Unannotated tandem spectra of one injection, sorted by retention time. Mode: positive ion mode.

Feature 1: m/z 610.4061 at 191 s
156.0792 = 51, 157.0826 = 5, 238.1281 = 100, 239.1313 = 15, 242.1958 = 13, 341.1972 = 15, 355.2500 = 10.

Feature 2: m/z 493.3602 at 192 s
100.0838 = 8, 113.0317 = 100, 114.0355 = 5, 236.1859 = 14, 254.1968 = 29, 255.2029 = 5, 280.1821 = 6, 288.2216 = 5, 316.2153 = 14, 322.2617 = 5, 334.2269 = 14, 335.2978 = 6, 350.2568 = 7, 363.2923 = 7, 381.3040 = 32, 382.3058 = 8.

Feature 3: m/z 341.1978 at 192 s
83.0180 = 17, 139.0508 = 9, 144.0603 = 7, 156.0793 = 100, 157.0821 = 15, 171.0950 = 6, 238.1282 = 14.

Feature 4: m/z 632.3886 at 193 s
126.0268 = 4, 156.0792 = 36, 157.0826 = 4, 238.1282 = 22, 239.1310 = 4, 260.1122 = 3, 310.1879 = 64, 311.1914 = 12, 395.2446 = 37, 396.2480 = 9, 462.2530 = 3, 632.3882 = 100.

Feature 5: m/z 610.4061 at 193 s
156.0793 = 48, 157.0827 = 4, 238.1280 = 100, 239.1312 = 17, 242.1960 = 13, 341.1977 = 16, 355.2492 = 9.

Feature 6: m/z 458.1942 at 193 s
88.0446 = 8, 102.0627 = 8, 120.0756 = 25, 354.2101 = 46, 355.2149 = 9, 356.2080 = 13, 368.2276 = 14, 390.1883 = 100, 391.1938 = 20, 392.1862 = 60, 393.1887 = 8, 394.1843 = 4, 404.2052 = 34, 405.2093 = 9, 406.2021 = 20, 422.2160 = 10, 426.1669 = 19, 427.1703 = 5, 428.1644 = 16, 440.1819 = 7, 442.1807 = 5, 458.1963 = 6.

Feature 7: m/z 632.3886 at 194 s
83.0176 = 2, 126.0269 = 4, 156.0793 = 36, 157.0827 = 3, 238.1283 = 21, 239.1318 = 4, 260.1115 = 3, 310.1880 = 61, 311.1919 = 10, 395.2450 = 35, 396.2484 = 9, 462.2532 = 3, 632.3883 = 100.

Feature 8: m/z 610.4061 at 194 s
156.0792 = 49, 157.0822 = 5, 238.1282 = 100, 239.1316 = 15, 242.1960 = 15, 341.1974 = 16, 355.2499 = 9.

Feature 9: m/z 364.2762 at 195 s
97.0717 = 7, 107.0574 = 10, 109.0731 = 5, 135.0558 = 13, 138.1035 = 29, 148.0881 = 7, 163.1267 = 6, 166.1008 = 87, 167.1046 = 8, 184.1133 = 100, 185.1167 = 10, 364.2760 = 10.

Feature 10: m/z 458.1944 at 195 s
88.0443 = 6, 102.0620 = 7, 120.0752 = 28, 354.2116 = 43, 355.2114 = 10, 356.2071 = 10, 368.2275 = 16, 390.1888 = 100, 391.1914 = 24, 392.1871 = 52, 393.1906 = 7, 394.1861 = 7, 404.2057 = 32, 405.2094 = 6, 406.2005 = 18, 422.2166 = 9, 426.1660 = 12, 428.1630 = 16, 440.1800 = 6, 442.1810 = 4, 458.1930 = 7.

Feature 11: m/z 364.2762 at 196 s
97.0714 = 5, 107.0568 = 9, 109.0731 = 4, 125.0703 = 4, 135.0556 = 13, 138.1033 = 30, 148.0883 = 7, 163.1264 = 6, 166.1010 = 92, 167.1046 = 9, 184.1133 = 100, 185.1161 = 10, 315.2197 = 4, 364.2756 = 10.

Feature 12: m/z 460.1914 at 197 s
88.0450 = 7, 102.0619 = 6, 120.0753 = 22, 354.2105 = 44, 355.2139 = 10, 356.2081 = 12, 368.2277 = 13, 370.2251 = 4, 390.1892 = 100, 391.1925 = 17, 392.1862 = 47, 393.1875 = 13, 394.1856 = 7, 404.2051 = 29, 405.2098 = 9, 406.2024 = 20, 407.2048 = 4, 422.2166 = 7, 424.2139 = 4, 426.1659 = 15, 428.1646 = 14, 430.1618 = 5, 440.1827 = 6, 442.1797 = 5, 458.1927 = 6, 460.1920 = 6.

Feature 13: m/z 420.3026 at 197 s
100.0831 = 3, 114.1010 = 8, 121.0372 = 20, 150.0683 = 14, 182.0463 = 2, 293.1251 = 2, 418.1961 = 2, 420.3017 = 100.

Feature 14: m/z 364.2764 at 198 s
81.0380 = 4, 97.0713 = 5, 107.0568 = 9, 121.0748 = 5, 135.0556 = 11, 138.1031 = 32, 148.0890 = 7, 163.1259 = 5, 166.1008 = 88, 167.1047 = 9, 184.1130 = 100, 185.1163 = 9, 364.2758 = 9.

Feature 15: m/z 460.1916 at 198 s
88.0449 = 6, 102.0622 = 7, 120.0751 = 21, 354.2102 = 45, 355.2137 = 10, 356.2059 = 15, 357.2109 = 4, 368.2267 = 18, 369.2338 = 4, 390.1889 = 100, 391.1924 = 23, 392.1862 = 57, 393.1923 = 12, 394.1828 = 9, 404.2061 = 29, 405.2068 = 8, 406.2014 = 19, 422.2172 = 6, 424.2115 = 5, 426.1655 = 15, 428.1632 = 13, 429.1693 = 4, 430.1621 = 4, 442.1794 = 5, 458.1931 = 5, 460.1905 = 4.

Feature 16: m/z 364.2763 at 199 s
81.0381 = 4, 107.0575 = 9, 135.0557 = 12, 138.1031 = 26, 148.0885 = 7, 163.1252 = 5, 166.1009 = 79, 167.1043 = 7, 184.1127 = 100, 185.1175 = 8, 315.2206 = 4, 364.2746 = 10.

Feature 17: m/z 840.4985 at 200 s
116.0431 = 17, 128.0816 = 15, 156.0791 = 44, 157.0829 = 4, 182.0427 = 5, 182.0984 = 10, 213.1425 = 24, 243.1535 = 12, 270.1925 = 34, 271.1966 = 5, 331.1380 = 6, 359.1327 = 29, 360.1356 = 5, 386.2590 = 14, 397.2989 = 100, 398.3034 = 22, 444.1897 = 62, 445.1942 = 19, 446.1914 = 5, 482.3531 = 10, 483.3581 = 4, 513.2726 = 7, 571.2933 = 36, 572.2958 = 16, 573.2967 = 5, 598.3311 = 9, 725.4330 = 7, 840.4970 = 19.

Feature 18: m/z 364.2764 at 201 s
97.0710 = 4, 107.0573 = 10, 109.0729 = 4, 125.0707 = 4, 135.0554 = 14, 138.1034 = 30, 148.0889 = 6, 163.1264 = 8, 166.1010 = 89, 167.1041 = 7, 184.1134 = 100, 185.1170 = 10, 315.2200 = 5, 364.2763 = 10.

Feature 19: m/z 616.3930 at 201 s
224.1483 = 5, 262.1273 = 27, 263.1312 = 4, 376.2017 = 61, 377.2058 = 13, 477.9851 = 3, 503.3052 = 18, 504.3066 = 5, 540.0067 = 7, 558.0165 = 3, 616.3926 = 100.

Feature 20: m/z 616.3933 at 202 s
224.1473 = 5, 262.1272 = 30, 263.1301 = 5, 376.2017 = 68, 377.2064 = 14, 503.3056 = 18, 504.3102 = 5, 540.0057 = 4, 616.3932 = 100.

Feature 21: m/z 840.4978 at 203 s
100.0830 = 11, 116.0436 = 15, 128.0808 = 14, 156.0797 = 52, 157.0817 = 7, 182.0980 = 8, 213.1418 = 25, 243.1562 = 14, 270.1922 = 37, 271.1946 = 7, 331.1373 = 6, 359.1329 = 23, 360.1407 = 6, 386.2611 = 9, 389.1496 = 4, 397.2988 = 100, 398.3009 = 24, 444.1919 = 69, 445.1924 = 20, 446.1866 = 8, 482.3533 = 12, 513.2780 = 8, 571.2922 = 35, 572.2937 = 19, 573.2934 = 6, 598.3281 = 11, 616.3899 = 6, 725.4303 = 5, 822.4906 = 5, 840.4994 = 16.

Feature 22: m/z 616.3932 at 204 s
224.1482 = 4, 262.1272 = 30, 263.1313 = 4, 376.2018 = 68, 377.2057 = 15, 503.3064 = 19, 504.3086 = 6, 616.3928 = 100.

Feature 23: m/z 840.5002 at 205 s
100.0825 = 7, 116.0442 = 9, 128.0814 = 20, 156.0794 = 55, 157.0842 = 4, 182.0402 = 4, 182.0963 = 7, 213.1413 = 30, 214.1451 = 6, 243.1568 = 10, 270.1945 = 26, 271.1965 = 5, 331.1404 = 10, 359.1319 = 27, 360.1421 = 5, 386.2593 = 8, 397.2991 = 100, 398.3018 = 20, 444.1902 = 69, 445.1920 = 18, 446.1877 = 4, 482.3591 = 14, 513.2808 = 4, 514.2798 = 4, 570.2953 = 9, 571.2928 = 37, 572.2977 = 17, 573.2911 = 7, 598.3329 = 12, 599.3335 = 5, 616.3978 = 4, 632.3593 = 6, 725.4320 = 11, 822.4844 = 4, 823.4916 = 5, 840.4944 = 25.

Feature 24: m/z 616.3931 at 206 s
224.1474 = 5, 262.1275 = 31, 263.1303 = 5, 376.2016 = 74, 377.2050 = 17, 503.3060 = 20, 504.3088 = 6, 616.3931 = 100.

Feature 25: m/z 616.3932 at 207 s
224.1475 = 5, 262.1273 = 28, 263.1310 = 3, 376.2020 = 62, 377.2058 = 14, 503.3058 = 18, 504.3086 = 6, 540.0035 = 3, 616.3930 = 100.

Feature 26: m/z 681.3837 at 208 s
222.1307 = 1, 224.1491 = 2, 251.1097 = 3, 279.1451 = 2, 386.2604 = 6, 387.2650 = 2, 425.2094 = 20, 426.2135 = 6, 507.2898 = 6, 508.2933 = 1, 607.2913 = 1, 616.3914 = 2, 617.3958 = 1, 632.3598 = 2, 633.3566 = 2, 667.3145 = 1, 678.3596 = 2, 681.3824 = 100.

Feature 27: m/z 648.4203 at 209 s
156.0792 = 1, 180.1190 = 1, 224.1479 = 7, 246.1312 = 2, 252.1055 = 1, 252.1429 = 1, 253.0909 = 3, 262.1273 = 20, 263.1314 = 3, 264.1416 = 1, 294.1559 = 4, 310.1870 = 2, 324.1701 = 1, 376.2022 = 22, 377.2073 = 5, 380.1974 = 4, 395.2473 = 1, 408.2301 = 19, 409.2335 = 4, 474.2908 = 1, 493.2849 = 1, 503.3058 = 11, 504.3099 = 3, 535.3330 = 8, 536.3371 = 3, 616.3927 = 9, 617.3961 = 4, 646.4042 = 6, 648.4201 = 100.

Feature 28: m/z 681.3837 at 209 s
224.1483 = 1, 251.1110 = 3, 279.1439 = 2, 386.2596 = 2, 425.2094 = 17, 426.2128 = 3, 507.2908 = 4, 508.2882 = 2, 616.3937 = 1, 632.3549 = 1, 681.3831 = 100.

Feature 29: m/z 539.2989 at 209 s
420.2236 = 1, 421.2330 = 5, 422.2372 = 1, 434.2411 = 4, 435.2481 = 13, 436.2518 = 5, 448.2526 = 1, 451.2448 = 2, 463.2787 = 2, 494.2602 = 4, 495.2691 = 2, 507.2720 = 28, 508.2738 = 10, 509.2791 = 2, 539.2993 = 100.

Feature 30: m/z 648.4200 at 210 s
156.0792 = 1, 224.1482 = 7, 246.1312 = 2, 253.0910 = 5, 262.1277 = 23, 263.1299 = 3, 294.1553 = 4, 310.1874 = 2, 324.1678 = 2, 376.2019 = 27, 377.2052 = 6, 380.1967 = 3, 395.2440 = 1, 408.2292 = 22, 409.2318 = 5, 493.2845 = 2, 503.3057 = 11, 504.3087 = 3, 535.3334 = 9, 536.3373 = 3, 616.3928 = 10, 617.3962 = 3, 646.4039 = 4, 648.4197 = 100.

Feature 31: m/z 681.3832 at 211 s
251.1100 = 3, 279.1445 = 3, 386.2590 = 1, 425.2097 = 19, 426.2122 = 4, 507.2902 = 6, 508.2940 = 2, 681.3836 = 100.

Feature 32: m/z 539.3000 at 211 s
421.2330 = 5, 422.2371 = 2, 434.2404 = 4, 435.2483 = 11, 436.2532 = 6, 437.2571 = 1, 451.2421 = 2, 463.2818 = 2, 464.2819 = 1, 494.2654 = 3, 495.2682 = 1, 507.2726 = 27, 508.2758 = 11, 509.2805 = 2, 510.2610 = 1, 539.2994 = 100.

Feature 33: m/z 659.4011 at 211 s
75.0116 = 7, 85.0333 = 8, 95.0555 = 7, 99.0144 = 38, 101.0309 = 13, 109.0736 = 7, 111.0166 = 41, 115.0481 = 55, 119.0582 = 5, 123.0546 = 4, 123.0903 = 7, 127.0859 = 5, 133.0763 = 4, 137.1075 = 11, 143.0462 = 100, 144.0492 = 5, 147.0925 = 13, 151.0877 = 15, 155.0842 = 18, 157.0620 = 12, 161.1109 = 23, 165.1054 = 17, 169.0623 = 4, 175.0752 = 19, 189.1085 = 8, 193.1026 = 26, 207.1185 = 17, 211.1143 = 23, 221.1372 = 33, 225.1310 = 27, 226.1366 = 5, 229.1254 = 16, 239.1469 = 17, 257.1590 = 26, 374.2550 = 5, 386.2633 = 6.

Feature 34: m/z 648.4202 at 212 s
197.0595 = 1, 224.1480 = 8, 246.1319 = 2, 252.1062 = 1, 253.0899 = 5, 262.1274 = 24, 263.1306 = 3, 294.1555 = 4, 324.1693 = 1, 376.2024 = 29, 377.2061 = 6, 380.1977 = 5, 408.2298 = 23, 409.2332 = 5, 493.2858 = 2, 503.3061 = 12, 504.3105 = 3, 535.3337 = 10, 536.3380 = 3, 616.3928 = 10, 617.3979 = 4, 646.4052 = 2, 648.4199 = 100.

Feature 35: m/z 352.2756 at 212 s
69.0363 = 6, 81.0377 = 6, 83.0541 = 28, 93.0395 = 4, 95.0552 = 13, 97.0349 = 6, 97.0711 = 16, 98.0304 = 88, 107.0574 = 18, 109.0735 = 13, 111.0534 = 12, 111.0888 = 24, 112.0844 = 16, 116.0431 = 100, 117.0466 = 6, 121.0744 = 15, 123.0904 = 15, 125.0694 = 8, 135.0918 = 11, 139.0863 = 4, 140.0825 = 50, 141.0869 = 4, 149.1081 = 13, 158.0944 = 39, 163.1270 = 15, 167.1216 = 5, 177.1441 = 9, 181.1382 = 4, 212.1095 = 5, 237.2051 = 6, 268.1777 = 7, 282.1918 = 5, 296.2098 = 5, 352.2751 = 88.

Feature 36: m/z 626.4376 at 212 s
224.1477 = 100, 225.1510 = 15, 623.0317 = 19, 624.0330 = 6.

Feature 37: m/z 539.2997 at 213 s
421.2346 = 5, 422.2370 = 2, 434.2411 = 5, 435.2482 = 12, 436.2550 = 6, 437.2576 = 1, 451.2474 = 2, 463.2792 = 2, 494.2656 = 4, 495.2702 = 1, 507.2729 = 28, 508.2759 = 10, 509.2802 = 2, 510.2592 = 1, 539.2998 = 100.

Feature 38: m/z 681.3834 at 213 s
251.1112 = 3, 279.1435 = 3, 384.2405 = 1, 386.2581 = 2, 425.2092 = 18, 426.2112 = 3, 427.2150 = 1, 507.2879 = 7, 508.2924 = 2, 681.3827 = 100.

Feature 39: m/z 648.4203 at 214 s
197.0590 = 1, 224.1478 = 7, 246.1311 = 2, 252.1061 = 2, 253.0901 = 5, 262.1275 = 24, 263.1309 = 4, 294.1560 = 4, 324.1682 = 1, 376.2019 = 30, 377.2064 = 6, 380.1970 = 4, 408.2295 = 23, 409.2328 = 5, 493.2863 = 2, 503.3065 = 11, 504.3090 = 4, 535.3334 = 9, 536.3358 = 3, 616.3931 = 10, 617.3961 = 4, 648.4197 = 100.

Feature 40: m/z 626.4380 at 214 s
224.1477 = 100, 225.1511 = 14, 623.0319 = 16, 624.0333 = 5.

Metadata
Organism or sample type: Moorena bouillonii
Mass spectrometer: impact HD
Setting: Lakshadweep Islands
Material: cyanobacterial biomass
Extract: dichloromethane-methanol (2:1)
Latitude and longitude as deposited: 10.57 N, 72.63 E
Shrimp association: shrimp
Dataset: Moorena bouillonii extracts
